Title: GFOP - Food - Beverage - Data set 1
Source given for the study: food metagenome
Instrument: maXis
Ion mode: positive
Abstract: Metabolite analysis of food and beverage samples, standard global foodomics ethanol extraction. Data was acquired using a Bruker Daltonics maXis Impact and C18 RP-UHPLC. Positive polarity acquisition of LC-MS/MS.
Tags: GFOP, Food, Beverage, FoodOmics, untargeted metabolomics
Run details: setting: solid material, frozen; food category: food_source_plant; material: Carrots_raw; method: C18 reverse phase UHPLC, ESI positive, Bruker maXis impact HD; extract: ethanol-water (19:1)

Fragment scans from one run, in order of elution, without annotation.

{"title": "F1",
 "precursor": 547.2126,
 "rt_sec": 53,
 "productMz": [146.058, 159.090, 188.072, 189.076, 205.099, 206.100],
 "RelativeIntensity": [8, 3, 100, 12, 26, 3]}

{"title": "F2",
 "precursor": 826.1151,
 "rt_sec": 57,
 "productMz": [188.070, 189.072, 203.052, 205.097, 206.103, 622.029, 623.028, 644.010],
 "RelativeIntensity": [29, 3, 9, 16, 3, 100, 15, 4]}

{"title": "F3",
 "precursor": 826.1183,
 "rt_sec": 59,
 "productMz": [188.072, 189.074, 203.053, 205.097, 365.106, 540.001, 622.030, 623.031, 624.030, 644.009],
 "RelativeIntensity": [32, 3, 12, 14, 4, 3, 100, 21, 4, 7]}

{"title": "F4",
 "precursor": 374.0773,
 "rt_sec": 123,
 "productMz": [117.032, 135.044, 145.027, 163.039, 164.045, 165.043, 170.999, 179.029, 185.013, 189.009, 197.042, 215.056, 249.032, 255.015, 273.029, 359.076],
 "RelativeIntensity": [5, 17, 10, 100, 8, 3, 5, 3, 5, 4, 4, 5, 4, 4, 15, 3]}

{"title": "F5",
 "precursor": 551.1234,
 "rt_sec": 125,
 "productMz": [135.040, 145.030, 163.040, 164.045, 203.022, 249.029, 273.027, 393.060, 411.055, 412.066, 429.072, 447.081],
 "RelativeIntensity": [7, 10, 100, 8, 6, 5, 10, 8, 16, 6, 9, 7]}

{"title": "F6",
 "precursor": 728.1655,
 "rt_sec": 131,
 "productMz": [163.039, 164.046, 355.101, 359.070, 374.077, 377.084, 378.090],
 "RelativeIntensity": [29, 3, 5, 3, 3, 100, 11]}

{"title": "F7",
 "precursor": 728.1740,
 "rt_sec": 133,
 "productMz": [163.040, 164.043, 215.051, 355.106, 374.076, 377.085, 378.087, 429.077, 585.116],
 "RelativeIntensity": [37, 5, 2, 5, 4, 100, 14, 2, 4]}

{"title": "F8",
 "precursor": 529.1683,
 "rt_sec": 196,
 "productMz": [86.097, 137.061, 138.062, 141.102, 169.097, 183.145, 185.044, 211.145, 282.184, 297.109, 309.092, 353.069, 353.215, 371.082, 499.163, 529.169],
 "RelativeIntensity": [3, 8, 6, 14, 17, 5, 3, 8, 10, 5, 5, 5, 15, 4, 5, 100]}

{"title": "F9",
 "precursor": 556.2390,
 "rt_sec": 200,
 "productMz": [103.055, 105.069, 109.064, 119.050, 120.083, 131.050, 132.050, 133.061, 137.060, 146.073, 147.047, 149.061, 151.074, 161.061, 161.094, 162.067, 163.074, 175.074, 179.070, 180.076, 189.091, 193.088, 205.084, 219.016, 309.113, 311.129, 330.146, 351.106, 365.124, 385.096, 399.145, 489.304, 553.349],
 "RelativeIntensity": [11, 16, 10, 44, 13, 100, 16, 16, 81, 13, 30, 11, 57, 68, 10, 21, 42, 21, 58, 9, 16, 12, 22, 12, 24, 18, 9, 33, 30, 9, 54, 9, 9]}

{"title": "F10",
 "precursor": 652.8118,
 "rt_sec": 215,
 "productMz": [102.056, 104.052, 129.103, 146.064, 174.060, 186.123, 239.152, 297.160, 303.100, 315.141, 316.158, 328.200, 337.097, 345.226, 355.179, 356.114, 374.124, 444.203, 444.295, 445.292, 473.251, 473.754, 474.261, 501.759, 557.284, 557.785, 559.319, 566.281, 566.792, 567.793, 605.210, 606.221, 617.256, 632.313, 643.809, 652.810],
 "RelativeIntensity": [21, 14, 41, 43, 26, 32, 13, 7, 18, 18, 8, 9, 7, 6, 6, 8, 7, 6, 73, 15, 19, 7, 7, 14, 10, 7, 9, 16, 9, 6, 8, 6, 8, 6, 7, 100]}

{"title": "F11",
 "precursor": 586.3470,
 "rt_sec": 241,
 "productMz": [109.028, 116.072, 127.038, 130.088, 137.025, 137.060, 138.062, 143.088, 157.133, 161.061, 175.074, 183.149, 187.077, 199.074, 203.076, 211.142, 247.076, 251.107, 263.113, 279.101, 280.105, 291.104, 292.107, 309.113, 311.130, 312.128, 323.129, 341.135, 371.206, 380.208, 422.753, 436.757, 494.284, 494.786],
 "RelativeIntensity": [10, 5, 8, 4, 5, 100, 6, 5, 12, 39, 32, 10, 21, 5, 4, 13, 8, 27, 7, 45, 8, 26, 9, 5, 67, 7, 30, 4, 4, 9, 6, 4, 8, 11]}

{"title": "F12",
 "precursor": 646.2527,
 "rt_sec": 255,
 "productMz": [88.039, 127.040, 155.086, 161.040, 170.097, 173.043, 179.056, 185.045, 234.059, 248.073, 275.143, 276.148, 291.145, 292.148, 293.156, 294.159, 316.176, 332.167, 334.185, 344.170, 362.179, 363.179, 364.182, 380.190, 381.191, 644.005],
 "RelativeIntensity": [6, 6, 4, 9, 7, 8, 8, 7, 5, 5, 9, 6, 9, 4, 27, 14, 14, 6, 6, 5, 100, 23, 8, 53, 10, 7]}

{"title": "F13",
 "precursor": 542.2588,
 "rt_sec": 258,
 "productMz": [117.065, 120.081, 121.085, 251.140, 267.146, 274.119, 292.130],
 "RelativeIntensity": [4, 100, 9, 12, 6, 15, 5]}

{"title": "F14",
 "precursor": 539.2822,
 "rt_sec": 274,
 "productMz": [341.186, 377.231, 378.231, 379.245, 537.258, 539.287],
 "RelativeIntensity": [4, 100, 26, 5, 6, 39]}

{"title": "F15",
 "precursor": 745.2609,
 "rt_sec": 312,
 "productMz": [121.029, 122.033, 130.049, 131.052, 137.059, 147.077, 161.059, 163.075, 177.056, 199.076, 291.103, 292.112, 323.132, 324.154, 337.109, 429.134, 430.138, 431.135, 461.162, 462.161],
 "RelativeIntensity": [100, 9, 15, 6, 5, 31, 18, 8, 8, 6, 26, 7, 15, 7, 10, 57, 21, 6, 20, 7]}

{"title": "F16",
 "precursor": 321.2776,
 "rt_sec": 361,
 "productMz": [127.072, 139.074, 209.152, 210.156, 321.276],
 "RelativeIntensity": [6, 4, 100, 13, 14]}

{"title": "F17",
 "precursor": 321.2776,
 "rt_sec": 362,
 "productMz": [127.074, 139.074, 209.151, 210.153, 321.279],
 "RelativeIntensity": [6, 5, 100, 13, 11]}

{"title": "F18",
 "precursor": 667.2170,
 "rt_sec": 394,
 "productMz": [121.027, 131.050, 133.065, 147.044, 147.078, 148.048, 157.063, 161.059, 175.077, 179.071, 180.071, 189.089, 207.103, 208.104, 229.083, 291.099, 367.119, 473.192, 529.190, 622.029, 623.031, 624.042, 667.217],
 "RelativeIntensity": [4, 5, 5, 22, 3, 6, 3, 19, 10, 38, 6, 4, 100, 14, 4, 9, 5, 5, 4, 59, 16, 3, 11]}

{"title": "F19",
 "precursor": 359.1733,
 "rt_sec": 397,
 "productMz": [97.028, 98.973, 116.986, 127.035, 128.021, 131.002, 146.998, 147.031, 149.012, 156.037, 158.996, 161.013, 165.038, 167.020, 170.997, 177.010, 189.006, 191.021, 195.017, 201.005, 203.021, 217.039, 219.019, 227.023, 228.057, 233.030, 237.032, 237.061, 278.145, 293.054, 311.067, 319.196, 337.207, 338.209, 355.221, 359.173],
 "RelativeIntensity": [8, 6, 7, 4, 4, 25, 5, 18, 26, 100, 18, 6, 6, 18, 10, 10, 7, 15, 7, 4, 8, 6, 6, 5, 14, 7, 6, 10, 20, 17, 21, 6, 19, 5, 5, 11]}

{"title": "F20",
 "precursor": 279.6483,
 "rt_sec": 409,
 "productMz": [86.096, 104.107, 112.991, 124.999, 130.031, 131.000, 136.931, 139.033, 147.043, 148.037, 149.013, 154.941, 163.017, 167.024, 172.951, 180.957, 184.074, 185.071, 190.964, 195.020, 198.970, 210.968, 216.978, 217.985, 228.979, 240.097, 258.035],
 "RelativeIntensity": [12, 31, 17, 21, 5, 18, 16, 10, 5, 7, 13, 16, 9, 5, 17, 22, 100, 8, 18, 5, 24, 9, 32, 7, 10, 7, 6]}

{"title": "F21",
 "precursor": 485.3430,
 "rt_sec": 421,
 "productMz": [179.086, 191.087, 193.101, 202.077, 203.086, 204.093, 205.101, 215.086, 216.093, 217.101, 219.117, 227.085, 228.092, 229.101, 230.109, 231.118, 233.097, 240.094, 241.101, 242.108, 243.117, 244.088, 245.097, 246.102, 247.109, 253.104, 255.118, 256.124, 257.098, 257.133, 258.103, 259.114, 273.130, 283.111, 343.209, 485.344],
 "RelativeIntensity": [49, 49, 38, 51, 88, 36, 39, 71, 63, 90, 31, 30, 46, 74, 47, 47, 57, 36, 80, 48, 51, 36, 58, 40, 40, 40, 52, 38, 40, 38, 33, 56, 33, 34, 31, 100]}

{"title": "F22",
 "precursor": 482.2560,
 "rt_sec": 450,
 "productMz": [81.068, 95.086, 98.985, 109.101, 121.100, 123.117, 127.014, 133.102, 147.117, 148.998, 161.131, 167.009, 183.041, 201.052, 218.993, 223.029, 263.237, 337.212, 337.275, 338.279, 359.260, 377.265],
 "RelativeIntensity": [3, 5, 2, 5, 3, 5, 4, 5, 3, 38, 2, 4, 7, 3, 3, 2, 3, 4, 100, 19, 3, 2]}

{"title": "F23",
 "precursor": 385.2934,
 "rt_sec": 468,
 "productMz": [324.327, 325.327, 385.295],
 "RelativeIntensity": [24, 5, 100]}

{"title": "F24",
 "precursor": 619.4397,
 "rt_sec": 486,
 "productMz": [125.991, 204.978, 269.939, 287.948, 289.941, 291.939, 331.954, 332.940, 333.954, 349.961, 351.961, 353.961, 354.940, 373.962, 393.970, 395.966, 413.976, 414.967, 415.972, 455.990, 457.988, 475.995, 477.990, 478.991, 494.011, 540.006, 541.008, 558.018, 559.025, 602.020, 619.440],
 "RelativeIntensity": [1, 1, 1, 1, 2, 1, 3, 1, 2, 1, 2, 2, 1, 1, 7, 1, 4, 1, 5, 5, 1, 6, 12, 2, 1, 34, 3, 13, 1, 1, 100]}

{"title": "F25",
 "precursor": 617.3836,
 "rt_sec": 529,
 "productMz": [81.069, 95.085, 109.101, 110.106, 119.088, 123.116, 127.115, 135.116, 155.108, 161.135, 173.119, 183.040, 229.147, 263.237, 267.943, 289.939, 331.957, 333.946, 337.279, 351.963, 365.106, 373.964, 393.973, 413.976, 415.972, 455.986, 457.983, 475.992, 477.988, 491.375, 492.376, 493.379, 539.238, 540.006, 540.247, 558.017],
 "RelativeIntensity": [3, 5, 20, 3, 4, 5, 3, 3, 7, 4, 10, 5, 5, 7, 3, 3, 5, 4, 4, 4, 3, 3, 17, 7, 7, 9, 7, 15, 25, 100, 36, 9, 28, 58, 10, 26]}

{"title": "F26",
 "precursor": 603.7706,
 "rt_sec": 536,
 "productMz": [127.037, 534.488, 552.498, 553.502],
 "RelativeIntensity": [45, 41, 100, 44]}

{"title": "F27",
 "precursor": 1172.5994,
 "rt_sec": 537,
 "productMz": [283.018, 361.075, 365.102, 459.053, 460.055, 552.500, 553.504, 574.478, 621.105, 622.107, 623.119, 1010.548, 1011.540, 1172.595],
 "RelativeIntensity": [4, 3, 3, 46, 6, 5, 5, 6, 100, 19, 5, 4, 4, 46]}

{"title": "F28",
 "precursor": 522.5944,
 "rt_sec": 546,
 "productMz": [106.081, 211.095, 313.277, 381.328, 522.598],
 "RelativeIntensity": [3, 5, 4, 4, 100]}

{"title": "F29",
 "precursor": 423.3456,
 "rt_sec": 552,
 "productMz": [203.052, 365.111, 423.347],
 "RelativeIntensity": [14, 8, 100]}

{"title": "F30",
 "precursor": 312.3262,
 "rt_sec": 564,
 "productMz": [88.076, 312.328],
 "RelativeIntensity": [11, 100]}

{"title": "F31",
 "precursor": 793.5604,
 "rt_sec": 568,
 "productMz": [146.982, 184.074, 185.078, 575.505, 599.509, 621.488, 622.496, 664.624, 745.472, 746.482, 782.574, 783.579, 784.578],
 "RelativeIntensity": [17, 100, 8, 4, 5, 10, 4, 7, 12, 6, 16, 7, 3]}

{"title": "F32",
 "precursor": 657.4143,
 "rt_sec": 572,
 "productMz": [93.069, 95.084, 109.102, 135.076, 149.134, 263.244, 269.175, 337.271, 531.407, 532.409, 533.403, 535.402, 536.401],
 "RelativeIntensity": [7, 6, 8, 7, 27, 9, 10, 7, 100, 22, 8, 24, 5]}

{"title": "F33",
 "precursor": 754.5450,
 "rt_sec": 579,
 "productMz": [184.074, 500.321, 575.504, 754.546],
 "RelativeIntensity": [4, 1, 1, 100]}

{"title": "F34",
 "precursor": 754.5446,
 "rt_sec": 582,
 "productMz": [184.074, 500.322, 575.502, 751.507, 754.545],
 "RelativeIntensity": [3, 1, 1, 1, 100]}

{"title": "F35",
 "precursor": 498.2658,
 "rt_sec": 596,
 "productMz": [91.040, 97.030, 127.041, 135.118, 140.981, 144.993, 157.016, 165.022, 167.010, 169.019, 170.997, 173.027, 174.989, 176.986, 179.018, 183.037, 189.007, 191.000, 199.000, 203.020, 215.021, 225.042, 227.042, 239.059, 245.049, 263.239, 279.001, 279.091, 335.151, 335.260, 337.156, 337.274, 339.165, 494.568, 495.569, 496.574],
 "RelativeIntensity": [4, 4, 4, 4, 4, 4, 6, 6, 4, 5, 4, 4, 7, 5, 4, 4, 13, 5, 6, 5, 4, 7, 5, 5, 3, 4, 4, 7, 6, 9, 4, 6, 3, 6, 100, 31]}

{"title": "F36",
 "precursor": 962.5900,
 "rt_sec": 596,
 "productMz": [335.258, 337.272, 681.347, 682.351, 683.359, 684.367, 799.533, 962.590],
 "RelativeIntensity": [1, 2, 4, 1, 5, 3, 1, 100]}

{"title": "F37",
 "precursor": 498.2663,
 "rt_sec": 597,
 "productMz": [85.028, 97.027, 109.100, 127.038, 130.999, 142.997, 155.002, 169.014, 174.992, 176.983, 185.009, 189.006, 190.963, 191.000, 193.050, 197.010, 198.999, 199.029, 201.008, 203.023, 205.016, 215.024, 225.045, 229.043, 243.053, 243.289, 279.094, 311.023, 335.145, 335.254, 337.174, 337.273, 494.568, 495.570, 496.509, 496.576],
 "RelativeIntensity": [4, 5, 3, 4, 3, 3, 5, 4, 11, 4, 4, 11, 3, 5, 3, 4, 5, 3, 3, 6, 3, 3, 4, 3, 4, 3, 3, 4, 4, 6, 10, 5, 12, 100, 4, 23]}

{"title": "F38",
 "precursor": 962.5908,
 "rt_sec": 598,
 "productMz": [335.259, 337.275, 681.347, 682.354, 683.359, 684.361, 799.537, 962.590],
 "RelativeIntensity": [1, 2, 6, 2, 6, 2, 1, 100]}

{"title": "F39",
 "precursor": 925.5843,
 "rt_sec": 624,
 "productMz": [365.107, 683.361, 922.012, 923.025, 925.589],
 "RelativeIntensity": [7, 5, 19, 9, 100]}

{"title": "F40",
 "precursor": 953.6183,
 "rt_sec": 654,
 "productMz": [365.094, 683.367, 784.492, 785.490, 872.586, 873.073, 953.615],
 "RelativeIntensity": [3, 3, 9, 5, 6, 3, 100]}
